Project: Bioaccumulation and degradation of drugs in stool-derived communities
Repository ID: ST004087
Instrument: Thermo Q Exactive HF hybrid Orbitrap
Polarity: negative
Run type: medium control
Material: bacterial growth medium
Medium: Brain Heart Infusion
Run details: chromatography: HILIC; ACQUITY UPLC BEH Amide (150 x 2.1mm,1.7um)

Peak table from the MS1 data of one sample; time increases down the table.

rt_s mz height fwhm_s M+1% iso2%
113 218.122 2.4e5 2 - -
113 295.140 1.2e5 3 - -
113 91.018 9.2e4 6 - -
114 507.224 3.7e5 3 30 -
114 187.061 2.8e5 6 - -
114 309.988 2.7e5 2 - -
114 239.104 9.8e4 4 - -
114 110.035 9.4e4 4 - -
114 259.083 6.6e5 8 14 -
114 99.044 4.1e5 6 - -
114 447.164 3.9e5 3 24 -
114 220.028 3.5e5 2 - -
114 244.029 2.1e5 3 - -
114 135.044 1.4e5 5 - -
114 165.054 1.1e5 2 - -
114 323.098 1.0e5 4 - -
115 383.071 7.2e5 3 14 -
115 275.039 6.7e5 3 8 -
115 239.056 6.2e5 3 13 -
115 200.056 4.1e5 3 - -
115 137.035 4.0e5 2 - -
115 600.285 3.4e5 2 41 -
115 332.074 3.2e5 2 - -
115 305.055 2.9e5 3 - -
115 152.057 2.5e5 2 - -
115 225.090 2.4e5 2 - -
115 269.078 2.0e5 2 - -
115 187.042 1.7e5 5 - -
115 431.131 1.6e5 2 - -
115 124.062 1.2e5 3 - -
115 193.050 1.1e5 4 - -
115 307.052 1.1e5 2 - -
115 203.997 1.3e6 3 6 5
115 326.100 1.2e6 4 13 -
115 315.084 1.2e6 3 13 -
115 533.189 1.2e6 2 35 -
115 232.028 1.1e6 3 7 -
115 191.019 5.3e5 12 - -
115 425.157 4.9e5 3 23 -
115 248.080 4.2e5 3 29 -
